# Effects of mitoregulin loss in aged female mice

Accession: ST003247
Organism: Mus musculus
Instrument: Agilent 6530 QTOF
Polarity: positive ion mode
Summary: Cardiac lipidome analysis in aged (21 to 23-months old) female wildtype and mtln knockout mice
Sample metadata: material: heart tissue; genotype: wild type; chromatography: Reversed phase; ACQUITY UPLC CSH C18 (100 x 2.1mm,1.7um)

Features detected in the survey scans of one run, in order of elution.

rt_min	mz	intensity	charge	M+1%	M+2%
5.50	303.129	4.5e3	1	15	-
5.50	333.351	2.5e3	-	-	-
5.51	541.263	1.3e4	1	46	26
5.51	536.310	3.3e3	-	-	-
5.51	1050.791	2.4e3	1	67	28
5.51	557.237	2.4e3	1	58	37
5.51	519.283	2.3e3	-	-	-
5.51	537.310	1.9e3	1	45	-
5.53	670.468	2.6e4	1	43	12
5.53	1006.766	2.6e4	1	61	20
5.53	740.545	1.3e4	1	51	11
5.53	354.302	1.1e4	2	43	-
5.53	525.902	7.9e3	2	77	-
5.53	336.262	7.7e3	3	70	-
5.53	707.592	6.2e3	1	43	15
5.53	754.560	5.2e3	1	59	-
5.53	526.892	2.5e3	-	-	-
5.53	539.910	2.5e3	-	-	-
5.53	653.438	2.0e3	1	47	-
5.54	675.424	2.8e3	1	37	26
5.54	726.527	1.8e3	1	49	-
5.55	554.441	7.1e3	1	31	-
5.55	104.134	4.2e3	-	-	-
5.55	788.542	3.2e3	1	57	-
5.55	399.346	2.0e3	-	-	-
5.56	186.058	1.1e4	-	-	-
5.56	261.131	4.1e3	1	17	-
5.56	421.329	1.9e3	-	-	-
5.57	239.223	2.9e3	-	-	-
5.59	352.357	4.9e3	1	24	-
5.59	350.342	4.7e3	1	27	-
5.59	494.495	2.5e3	1	33	-
5.60	852.556	1.5e4	1	57	20
5.60	693.579	3.0e3	1	42	-
5.61	448.337	6.8e3	2	51	-
5.61	895.663	3.9e3	1	70	21
5.61	419.320	1.9e3	-	-	-
5.62	822.485	2.1e4	1	52	22
5.62	850.592	4.0e3	1	57	-
5.62	780.576	3.5e3	1	52	-
5.62	829.579	2.7e3	1	54	25
5.63	696.484	1.7e4	1	47	12
5.63	766.563	8.6e3	1	58	-
5.63	701.442	2.3e3	1	49	-
5.63	806.530	1.9e3	-	-	-
5.65	317.145	6.7e3	-	-	-
5.66	117.146	2.7e4	-	-	-
5.66	867.631	2.5e4	1	49	17
5.66	434.320	1.6e4	2	48	-
5.67	331.161	4.2e3	-	-	-
5.67	225.209	3.9e3	-	-	-
5.68	435.374	3.6e3	-	-	-
5.68	756.525	2.6e3	1	43	-
5.69	222.112	5.5e3	-	-	-
5.69	540.036	2.3e3	1	27	-
5.70	795.645	1.1e4	1	51	15
5.70	398.327	7.9e3	2	53	-
5.72	776.231	2.3e3	1	73	64
5.72	879.535	2.1e3	1	65	-
5.73	496.472	1.2e4	1	37	-
5.73	850.554	6.0e3	1	58	-
5.75	336.262	6.5e3	3	78	-
5.76	608.465	3.5e3	1	35	-
5.76	712.503	3.5e3	1	43	25
5.76	717.506	2.1e3	-	-	-
5.76	242.284	2.1e3	-	-	-
5.76	717.999	1.9e3	-	-	-
5.78	778.540	2.9e3	1	47	28
5.78	526.368	2.4e3	2	56	-
5.78	589.927	1.8e3	2	82	-
5.79	838.561	4.5e3	1	52	21
5.79	822.561	3.4e3	-	-	-
5.80	888.519	1.7e4	1	59	18
5.80	958.596	7.2e3	1	61	24
5.80	691.400	2.9e3	1	51	-
5.81	726.531	1.4e4	1	51	21
5.81	653.443	7.1e3	1	52	15
5.81	675.425	5.0e3	1	47	19
5.81	131.162	4.2e3	-	-	-
5.81	972.611	3.6e3	1	66	33
5.81	469.331	2.8e3	-	-	-
5.81	770.545	1.9e3	1	49	-
5.85	656.509	3.8e3	1	40	-
5.85	378.373	2.5e3	1	32	-
5.86	526.384	2.6e3	2	58	-
5.86	717.496	2.2e3	-	-	-
5.87	525.902	2.6e3	-	-	-
5.88	675.545	8.9e3	1	38	13
5.88	540.407	3.6e3	-	-	-
5.88	808.514	2.8e3	-	-	-
5.88	849.612	2.7e3	-	-	-
5.88	866.573	1.8e3	-	-	-
5.89	900.553	2.8e4	1	57	17
5.89	786.509	2.0e4	1	48	-
5.89	724.518	6.6e3	1	49	-
5.89	701.439	4.3e3	1	54	-
5.89	447.353	3.5e3	1	37	-
5.89	916.542	3.3e3	1	61	34
5.89	816.553	3.3e3	-	-	-
5.89	676.545	3.1e3	1	38	-
